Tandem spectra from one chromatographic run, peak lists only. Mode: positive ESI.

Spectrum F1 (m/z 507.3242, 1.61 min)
104.107;11
184.073;15
313.273;4
459.247;33
462.285;7
478.328;23
496.340;100
498.318;3
507.325;79

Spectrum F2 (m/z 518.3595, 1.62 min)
104.108;13
146.982;7
313.274;11
459.248;100

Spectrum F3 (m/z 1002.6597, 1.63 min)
478.325;1
496.339;8
518.320;4
991.670;27
1002.656;100

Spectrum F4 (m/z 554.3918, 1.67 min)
184.073;12
478.328;7
496.339;100
554.392;14

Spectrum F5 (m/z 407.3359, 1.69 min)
57.073;5
71.090;7
89.057;21
89.120;6
98.985;9
133.088;33
155.007;51
158.107;8
239.150;89
324.128;8
347.181;12
347.220;6
407.333;100

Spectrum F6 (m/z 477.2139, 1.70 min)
117.010;7
147.019;5
165.030;14
183.041;23
229.001;54
379.104;13
433.785;3
435.168;100
477.216;70

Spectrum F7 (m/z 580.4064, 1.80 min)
184.073;11
504.343;7
522.355;100
580.407;17

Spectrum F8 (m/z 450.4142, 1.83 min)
59.062;2
88.113;63
223.047;3
231.084;2
319.196;4
320.201;2
351.201;2
367.191;2
377.091;3
390.136;3
397.313;3
415.275;3
415.319;2
432.260;4
432.340;2
433.153;30
433.217;4
433.258;4
433.334;4
450.414;100

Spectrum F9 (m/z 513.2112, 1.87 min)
457.152;100
513.214;41

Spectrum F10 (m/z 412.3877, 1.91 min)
59.063;38
84.083;1
88.115;9
100.113;27
283.131;1
325.284;5
367.279;2
395.247;6
395.276;3
412.388;100

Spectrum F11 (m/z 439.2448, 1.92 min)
133.066;3
135.079;4
207.104;4
239.148;6
240.150;7
319.194;100
337.207;3
379.216;23
422.351;4
439.247;48

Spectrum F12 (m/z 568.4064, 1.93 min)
184.073;13
492.343;7
510.354;100
568.407;15

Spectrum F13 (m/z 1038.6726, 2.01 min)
104.114;2
119.087;2
263.122;2
397.204;2
398.194;1
399.216;2
411.191;1
412.190;3
473.285;1
492.345;6
508.349;4
508.377;27
511.274;1
531.275;17
532.254;1
532.281;20
532.339;8
533.281;21
533.340;2
548.273;2
548.305;12
549.298;11
550.300;3
550.318;7
873.449;1
976.536;4
978.501;1
978.623;1
1035.354;1
1038.680;100

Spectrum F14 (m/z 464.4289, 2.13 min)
88.113;68
147.066;2
171.139;3
292.298;16
310.309;12
390.272;5
446.300;7
447.118;3
447.179;4
464.429;100

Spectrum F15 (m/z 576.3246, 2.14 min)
88.113;21
119.086;25
133.065;6
263.128;10
307.118;3
397.200;10
411.178;6
531.273;61
576.325;100

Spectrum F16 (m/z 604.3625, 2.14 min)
74.098;8
116.144;1
119.086;1
146.982;3
341.305;2
487.254;1
487.279;10
531.268;4
546.353;26
595.328;1
604.357;100

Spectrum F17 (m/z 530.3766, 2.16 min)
131.007;1
274.275;1
291.289;1
341.305;14
347.312;4
471.301;33
530.378;100

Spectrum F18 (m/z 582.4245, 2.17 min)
184.073;35
506.356;4
524.370;100
582.421;19

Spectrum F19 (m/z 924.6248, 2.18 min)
195.122;27
377.326;54
394.350;100
531.275;5
546.348;13
547.355;6
548.353;4
570.243;4
924.616;26

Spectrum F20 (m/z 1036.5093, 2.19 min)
119.085;3
397.200;6
411.176;3
531.272;100
546.349;6
547.267;4
547.354;6
548.299;47
548.358;4
1036.500;55

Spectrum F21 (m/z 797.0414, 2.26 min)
184.073;7
487.281;13
506.363;6
524.371;71
546.352;100
797.037;50

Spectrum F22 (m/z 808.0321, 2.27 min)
487.278;19
546.350;100
808.033;27

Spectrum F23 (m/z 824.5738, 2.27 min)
465.233;9
465.251;3
487.278;11
546.351;61
562.326;4
568.325;5
568.346;3
824.572;100

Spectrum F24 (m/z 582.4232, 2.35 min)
184.073;11
506.358;8
524.369;100
582.422;13

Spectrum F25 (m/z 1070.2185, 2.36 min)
487.276;26
488.280;4
546.349;100
547.351;28
1070.211;100

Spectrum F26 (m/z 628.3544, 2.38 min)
104.107;7
133.085;6
177.111;3
415.253;21
465.234;28
487.276;43
526.376;4
546.350;100
568.331;14
611.467;15
628.351;71

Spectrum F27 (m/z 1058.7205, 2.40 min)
524.369;13
546.351;7
1047.730;58
1058.716;100

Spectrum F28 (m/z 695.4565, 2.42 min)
59.063;5
104.107;8
262.080;3
524.798;4
546.350;3
554.333;100
562.313;4
605.189;9
661.217;3
695.461;36

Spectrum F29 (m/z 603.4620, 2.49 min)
59.062;3
100.115;4
101.112;3
321.209;85
377.083;3
395.182;4
433.156;8
434.155;8
483.163;3
542.218;14
545.352;6
603.460;100

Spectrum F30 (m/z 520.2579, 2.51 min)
147.019;6
184.072;9
321.028;31
377.090;90
433.152;35
447.167;3
459.214;5
503.228;100
520.263;34

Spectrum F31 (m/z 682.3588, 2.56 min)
525.180;3
581.242;13
637.305;25
682.362;100

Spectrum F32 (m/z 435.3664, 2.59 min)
57.072;4
88.114;62
89.121;13
127.088;6
165.026;13
183.038;3
228.996;12
239.138;29
239.165;20
267.149;8
352.200;63
353.270;100
375.236;20
375.253;42
379.094;5
379.111;8
399.317;10
417.336;26
435.361;58

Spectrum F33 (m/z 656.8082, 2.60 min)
525.177;8
526.182;4
527.185;7
581.239;36
582.240;9
583.245;34
637.302;100
638.302;3
639.309;98
640.310;6
648.291;3
654.329;14
656.807;34

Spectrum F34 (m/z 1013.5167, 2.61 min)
376.318;44
377.177;4
377.321;34
581.242;11
637.299;95
654.327;25
659.286;24
736.402;100
893.250;8
974.423;5
974.920;33
975.414;5
1013.507;35

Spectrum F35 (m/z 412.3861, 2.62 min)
59.063;31
83.086;2
88.111;5
100.113;23
102.131;5
121.108;3
133.063;4
134.066;3
151.151;2
233.126;3
325.271;8
335.285;8
395.272;3
395.318;5
412.386;100

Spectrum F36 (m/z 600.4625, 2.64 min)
89.058;2
133.086;5
177.112;4
219.173;2
220.176;1
221.137;1
265.167;1
415.254;28
532.279;3
583.442;5
600.464;100

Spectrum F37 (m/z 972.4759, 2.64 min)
525.177;3
581.239;17
637.301;100
654.329;35
972.476;26

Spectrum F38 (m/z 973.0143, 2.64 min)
581.239;17
582.243;9
637.300;100
638.306;57
654.328;33
655.331;17

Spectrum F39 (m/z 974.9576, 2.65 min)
581.241;15
637.303;100
638.307;11
639.312;8
640.313;3
654.329;17
659.285;70
966.437;4
974.951;76

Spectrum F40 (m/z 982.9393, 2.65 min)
525.171;4
581.229;11
581.247;5
637.301;100
638.304;11
654.325;24
654.347;12
659.287;5
675.256;95
982.947;79

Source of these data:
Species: Rattus norvegicus
Strain: high responder to training (HRT)
Method: RP LC-QTOF
Time: 106 week of age
Material: plasma
Treatment: untrained control
Sex: Female
Dataset: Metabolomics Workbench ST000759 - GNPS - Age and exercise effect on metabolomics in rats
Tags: Metabolomics Workbench, ST000759, MS analysis
Accession: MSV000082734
